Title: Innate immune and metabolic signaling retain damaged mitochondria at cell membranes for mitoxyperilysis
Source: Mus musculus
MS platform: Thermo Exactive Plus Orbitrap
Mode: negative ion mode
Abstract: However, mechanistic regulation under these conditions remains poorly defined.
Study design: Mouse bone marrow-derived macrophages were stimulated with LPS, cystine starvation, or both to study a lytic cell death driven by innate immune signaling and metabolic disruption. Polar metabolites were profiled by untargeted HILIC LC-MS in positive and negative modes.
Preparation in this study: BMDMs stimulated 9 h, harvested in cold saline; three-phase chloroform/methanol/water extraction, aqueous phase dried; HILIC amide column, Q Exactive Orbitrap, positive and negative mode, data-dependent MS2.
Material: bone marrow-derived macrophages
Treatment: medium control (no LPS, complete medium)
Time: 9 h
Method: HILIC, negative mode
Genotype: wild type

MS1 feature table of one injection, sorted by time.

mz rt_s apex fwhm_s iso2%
610.6787 908 3.0e6 7 -
488.7683 908 2.6e6 7 -
434.8040 908 2.3e6 7 -
430.8099 908 2.3e6 7 -
552.7175 908 1.9e6 7 -
546.7263 908 1.8e6 7 -
494.7592 908 1.6e6 7 -
206.9356 908 1.4e6 9 -
164.9411 908 1.0e6 9 -
116.9725 910 1.3e8 11 35
338.9373 910 3.5e7 9 64
420.9403 910 2.2e7 7 -
256.9341 910 2.0e7 9 -
422.9374 910 1.3e7 7 -
258.9310 910 1.3e7 9 -
396.8959 910 1.2e7 7 -
398.8930 910 1.2e7 7 -
502.9429 910 8.4e6 9 -
318.8869 910 6.7e6 7 -
400.8900 910 3.5e6 7 -
342.9314 910 3.2e6 7 -
102.9568 910 3.1e6 11 -
314.9783 910 2.1e6 20 -
324.9217 910 1.7e6 9 -
260.9280 910 1.7e6 9 -
206.0024 910 1.5e6 11 -
266.9628 910 1.4e6 9 -
362.9818 912 4.4e7 20 30
280.9785 912 3.5e7 13 31
198.9756 912 1.8e7 11 26
127.0013 912 6.8e6 27 -
132.8679 912 3.6e6 16 -
666.9505 912 3.1e6 9 -
348.9660 912 2.1e6 11 -
668.9473 912 2.1e6 9 -
748.9566 912 2.0e6 9 63
134.8649 912 1.7e6 16 -
444.9848 914 3.3e7 22 31
526.9873 914 2.3e7 20 28
608.9909 914 1.7e7 23 28
690.9966 914 1.1e7 23 34
773.0005 914 5.5e6 23 27
230.0467 914 3.8e6 18 6
291.0073 914 3.8e6 40 -
123.9021 914 3.7e6 13 -
215.0329 914 2.5e6 16 -
148.0438 914 2.1e6 13 -
125.9003 914 1.7e6 11 -
209.0043 914 1.5e6 27 -
60.0166 914 1.5e6 11 -
830.9585 914 1.5e6 9 70
454.9401 914 1.2e6 13 -
125.8992 914 1.2e6 16 -
476.0557 914 9.9e5 16 -
478.9843 916 5.6e6 18 15
373.0106 916 4.4e6 31 -
455.0134 916 3.9e6 38 -
855.0046 916 3.9e6 23 28
394.0529 916 1.2e6 13 -
560.9880 916 1.1e6 16 -
60.0167 923 1.6e6 14 -
619.0213 926 2.4e6 61 7
701.0251 926 2.3e6 23 -
387.0262 928 2.4e8 61 2
305.0231 928 2.2e8 65 1
469.0291 928 1.8e8 61 3
551.0315 928 1.4e8 61 3
633.0369 928 9.0e7 61 4
715.0409 928 7.2e7 59 -
537.0159 928 3.2e6 63 -
198.0748 935 3.3e7 16 -
362.0810 935 7.6e6 16 -
444.0839 935 7.6e6 16 -
526.0864 935 6.0e6 16 -
608.0901 935 5.2e6 13 4
280.0777 935 4.4e6 16 -
690.0957 935 3.6e6 16 -
772.0997 935 2.9e6 13 -
854.1038 935 1.3e6 13 -
174.0303 935 1.1e6 16 -
116.0717 937 2.3e7 13 -
180.0667 937 2.1e7 16 -
263.0681 937 5.9e6 11 4
262.0694 937 4.7e6 16 8
284.0515 937 1.5e6 16 -
612.0657 937 1.4e6 16 -
448.0578 937 1.3e6 18 -
366.0550 937 1.2e6 16 -
530.0602 937 1.2e6 18 -
344.0727 937 1.0e6 16 -
124.0074 939 2.9e8 9 5
206.0105 939 8.0e7 9 4
452.0196 939 2.7e7 9 4
370.0167 939 2.6e7 9 5
534.0221 939 2.3e7 9 3
271.0039 939 2.1e7 9 8
616.0275 939 2.0e7 9 3
698.0314 939 1.4e7 9 4
288.0134 939 1.3e7 9 -
780.0354 939 1.1e7 9 -
862.0395 939 4.3e6 9 6
181.9661 939 4.1e6 9 -
681.0221 939 2.6e6 9 -
435.0102 939 2.6e6 9 -
517.0127 939 2.5e6 9 -
79.9570 939 2.5e6 9 -
599.0165 939 2.3e6 9 -
845.0304 939 2.1e6 9 -
763.0261 939 2.0e6 9 -
125.0068 939 1.8e6 9 -
509.9778 939 1.6e6 9 -
591.9815 939 1.4e6 9 -
427.9752 939 1.4e6 9 -
345.9721 939 1.2e6 9 -
591.0807 939 1.1e6 9 -
183.9631 939 1.1e6 9 -
755.9910 939 1.1e6 9 -
353.0071 939 1.1e6 9 -
509.0768 939 1.1e6 9 -
673.9873 939 1.1e6 9 37
673.0843 939 1.1e6 9 -
427.0741 939 1.0e6 9 -
181.0718 941 6.2e7 9 1
215.0329 948 7.1e6 23 30
196.0591 948 3.7e6 9 -
114.0560 948 2.4e6 11 -
167.0211 948 1.4e6 11 -
524.0708 948 1.3e6 11 -
606.0742 948 1.1e6 14 -
360.0654 948 1.1e6 11 -
442.0682 948 9.9e5 14 -
143.0349 950 3.9e6 23 -
321.0803 950 1.6e6 23 -
797.0448 955 2.3e7 34 -
879.0487 955 1.2e7 32 7
717.0458 955 3.2e6 59 -
838.0476 955 1.0e6 29 -
172.0364 959 2.8e6 11 -
245.0430 959 1.3e6 11 -
179.0562 962 3.6e7 23 1
89.0243 962 2.3e7 23 -
71.0134 962 1.3e7 23 -
113.0245 962 1.1e7 23 -
119.0350 962 8.7e6 23 3
101.0244 962 8.4e6 23 -
161.0456 962 6.0e6 23 -
153.0169 962 2.4e6 11 -
239.0772 962 2.4e6 23 -
131.0350 962 1.9e6 23 -
85.0293 962 1.7e6 23 -
753.0814 962 1.1e6 11 -
149.0456 962 1.1e6 25 -
261.0590 962 1.1e6 23 -
87.0086 962 1.0e6 23 -
716.0442 966 1.3e7 59 -
798.0481 966 5.2e6 34 -
91.6326 968 1.0e6 9 -
729.1121 973 2.4e7 16 -
623.0642 973 1.2e6 16 -
705.0681 973 1.0e6 13 -
661.1795 975 3.0e7 9 6
579.1756 975 1.9e7 7 -
743.1834 975 1.5e7 11 -
238.0917 975 5.2e6 11 -
459.0560 975 2.1e6 13 29
377.0531 975 2.1e6 9 -
237.0914 977 1.9e9 11 4
319.0946 977 6.3e8 11 4
497.1718 977 1.6e8 7 7
401.0977 977 1.0e8 11 4
483.1005 977 8.0e7 11 4
565.1043 977 4.4e7 13 3
647.1082 977 3.1e7 16 3
79.9568 977 2.0e7 9 -
295.0501 977 1.4e7 11 31
825.1872 977 8.9e6 11 -
238.0887 977 6.5e6 11 -
305.0787 977 4.4e6 11 -
79.9562 977 3.8e6 9 -
320.0936 977 2.6e6 13 -
541.0584 977 1.5e6 11 -
68.3867 977 1.1e6 9 -
811.1161 980 1.6e7 16 5
893.1198 980 6.9e6 16 -
730.1155 980 5.6e6 16 -
198.9755 984 1.5e6 44 -
116.9725 986 8.8e6 87 -
526.9872 986 4.3e6 44 -
608.9910 986 3.0e6 41 -
373.0106 986 2.7e6 91 -
364.9788 986 2.0e6 76 -
306.0264 989 2.1e7 166 -
224.0233 989 6.7e6 168 -
362.9818 989 6.2e6 78 -
444.9847 989 5.4e6 44 -
280.9785 989 3.8e6 46 36
537.0160 989 2.5e6 80 -
291.0072 989 2.2e6 121 -
446.9817 989 1.8e6 41 -
211.0823 991 1.1e6 9 -
773.0009 991 1.0e6 44 -
610.9892 991 1.0e6 37 -
60.0166 993 2.1e6 23 -
838.0477 993 1.6e6 35 -
633.0369 996 1.1e8 80 -
716.0442 996 1.6e7 44 -
879.0487 996 1.6e7 41 -
798.0481 996 5.8e6 41 -
471.0336 996 5.3e6 91 -
225.0241 1000 1.3e6 154 -
387.0262 1003 2.7e8 121 2
469.0291 1003 2.0e8 119 -
223.0200 1003 1.1e8 171 -
717.0458 1003 4.0e6 44 -
455.0135 1003 2.6e6 82 -
701.0251 1003 1.4e6 41 -
305.0230 1005 2.4e8 166 -
551.0315 1005 1.7e8 91 3
715.0409 1005 8.4e7 44 -
797.0447 1005 2.6e7 41 -
635.0417 1005 4.5e6 44 -
143.0211 1005 3.9e6 190 -
190.0156 1005 3.7e6 12 -
436.0247 1005 2.5e6 9 -
354.0218 1005 2.2e6 9 -
600.0313 1005 2.0e6 12 -
518.0273 1005 2.0e6 14 -
682.0366 1005 1.7e6 9 -
108.0125 1005 1.7e6 9 -
764.0408 1005 1.1e6 14 -
881.0536 1005 1.0e6 41 -
478.9842 1007 2.0e6 60 -
879.5506 1007 1.1e6 35 -
308.0985 1014 2.2e6 12 -
416.0527 1016 9.6e6 11 -
498.0554 1016 8.1e6 11 4
580.0592 1016 6.7e6 11 -
662.0630 1016 5.7e6 11 6
744.0669 1016 4.4e6 11 -
826.0706 1016 1.9e6 11 -
170.0436 1019 2.1e7 14 -
334.0496 1019 7.7e6 11 -
252.0464 1019 2.8e6 11 -
232.9753 1019 1.8e6 73 -
241.0917 1021 2.0e6 9 -
212.0653 1023 7.7e7 11 1
88.0402 1023 3.3e7 14 -
458.0745 1023 2.6e7 11 2
376.0716 1023 2.4e7 11 2
130.0622 1023 2.2e7 11 -
540.0769 1023 2.2e7 11 3
622.0823 1023 2.0e7 11 4
704.0863 1023 1.8e7 11 4
294.0683 1023 1.4e7 11 -
786.0902 1023 1.0e7 11 5
283.1135 1023 6.8e6 9 -
868.0942 1023 4.2e6 11 9
611.1278 1023 3.0e6 9 -
693.1316 1023 3.0e6 9 -
529.1222 1023 2.8e6 9 -
775.1356 1023 2.6e6 9 -
447.1198 1023 2.1e6 9 -
365.1167 1023 1.6e6 9 -
857.1398 1023 1.5e6 9 -
188.0208 1023 1.1e6 11 -
838.0478 1030 1.4e6 32 -
610.0710 1037 3.1e6 21 7
205.0830 1037 1.8e6 7 -
287.0859 1037 1.2e6 7 -
200.0541 1039 3.1e7 21 1
446.0632 1039 4.9e6 21 -
528.0657 1039 3.8e6 21 -
282.0569 1039 3.3e6 16 -
259.0909 1039 2.0e6 16 -
141.0170 1042 5.0e8 192 -
118.0510 1042 1.2e7 21 -
364.0603 1042 4.5e6 21 -
692.0751 1042 2.3e6 23 -
774.0791 1042 1.6e6 23 -
614.0486 1042 1.5e6 21 -
696.0525 1042 1.3e6 16 -
133.0143 1042 1.3e6 25 -
450.0406 1042 1.2e6 16 -
778.0565 1042 1.2e6 18 -
510.0614 1042 1.1e6 23 -
346.0559 1044 1.9e7 16 -
428.0588 1044 3.8e6 16 -
532.0431 1044 2.4e6 16 -
281.0877 1044 2.2e6 12 -
382.1354 1044 1.9e6 12 -
179.0562 1044 1.7e6 21 -
442.1565 1044 1.6e6 12 -
252.0463 1044 1.5e6 12 -
263.0770 1044 1.3e6 14 -
524.1590 1044 1.0e6 12 -
363.0909 1044 9.9e5 14 -
170.0435 1046 9.0e6 12 -
416.0526 1046 4.2e6 12 -
88.0402 1046 3.8e6 12 -
580.0591 1046 3.5e6 12 -
498.0553 1046 3.4e6 14 -
662.0630 1046 3.3e6 12 3
334.0496 1046 3.1e6 12 -
744.0667 1046 2.4e6 12 -
303.0696 1046 1.4e6 14 -
74.0244 1048 5.0e6 14 -
156.0279 1051 9.7e6 14 -
402.0370 1051 6.6e6 14 -
484.0397 1051 6.0e6 14 -
566.0436 1051 5.6e6 14 -
648.0475 1051 5.1e6 14 -
320.0339 1051 4.7e6 14 -
730.0511 1051 4.4e6 14 -
812.0552 1051 1.6e6 14 -
238.0309 1051 1.3e6 14 -
307.0269 1053 3.1e6 149 -
191.0675 1058 2.1e6 9 -
273.0702 1058 1.2e6 7 -
146.0459 1060 8.1e7 11 1
306.0765 1060 6.8e7 9 4
328.0585 1060 2.3e7 9 -
410.0616 1060 1.8e7 9 4
432.0435 1060 1.7e7 9 3
514.0461 1060 1.3e7 9 -
350.0405 1060 1.3e7 9 -
323.0286 1060 1.2e7 11 -
596.0499 1060 9.2e6 9 -
678.0555 1060 5.4e6 9 -
760.0596 1060 4.0e6 9 -
842.0633 1060 2.6e6 9 -
623.0620 1060 2.5e6 7 -
102.0560 1060 2.0e6 9 -
345.0106 1060 1.7e6 14 -
427.0135 1060 1.6e6 14 -
541.0568 1060 1.2e6 7 -
705.0661 1060 1.1e6 7 -
168.0279 1062 4.0e7 11 -
250.0308 1062 2.4e7 11 -
578.0436 1062 1.9e7 11 -
128.0354 1062 1.5e7 9 -
496.0398 1062 1.4e7 11 2
332.0340 1062 1.3e7 11 -
660.0475 1062 1.2e7 11 -
414.0371 1062 1.1e7 11 -
742.0514 1062 8.0e6 11 -
228.0490 1062 7.4e6 9 -
824.0553 1062 3.5e6 11 -
687.0600 1062 1.9e6 7 -
242.0798 1064 1.8e6 9 -
555.0778 1067 7.1e6 14 -
637.0817 1067 5.7e6 11 -
719.0856 1067 4.4e6 11 -
316.1167 1067 3.0e6 11 -
801.0896 1067 2.7e6 11 -
413.0530 1067 1.4e6 11 -
883.0935 1067 1.4e6 11 -
398.1199 1067 1.2e6 11 -
331.0500 1067 1.0e6 11 -
495.0559 1067 1.0e6 9 -
227.0650 1069 5.2e7 14 1
145.0619 1069 4.5e7 14 1
391.0711 1069 1.1e7 11 2
309.0679 1069 9.2e6 14 -
473.0739 1069 8.5e6 11 -
127.0514 1069 4.8e6 11 3
399.1443 1069 3.5e6 9 -
347.0398 1069 2.6e6 11 -
558.0649 1069 1.7e6 9 -
313.1128 1069 1.3e6 9 -
580.0473 1069 1.1e6 16 -
481.1471 1069 1.1e6 11 -
132.0303 1071 4.2e7 9 -
236.0152 1071 1.6e7 9 -
318.0183 1071 7.2e6 11 -
564.0279 1071 4.5e6 11 -
400.0213 1071 4.2e6 9 -
482.0241 1071 3.9e6 16 -
646.0319 1071 3.8e6 11 -
728.0360 1071 3.7e6 14 -
214.0334 1071 2.9e6 9 -
154.0122 1071 2.3e6 7 -
88.0402 1071 1.6e6 9 -
810.0399 1071 1.6e6 16 -
96.9696 1073 1.6e7 16 -
282.9576 1073 1.5e7 18 2
364.9609 1073 1.1e7 21 2
178.9728 1073 9.9e6 16 -
78.9588 1073 3.6e6 11 -
260.9755 1073 3.3e6 16 -
446.9638 1076 8.1e6 25 2
528.9662 1076 5.1e6 25 4
229.0117 1076 2.3e6 11 -
200.9546 1076 1.9e6 23 -
796.9615 1076 1.7e6 25 -
550.9480 1076 1.0e6 23 -
186.0385 1078 2.2e7 14 -
104.0354 1078 9.2e6 14 -
302.5335 1078 9.1e6 9 -
432.0478 1078 4.7e6 14 -
350.0446 1078 4.0e6 14 -
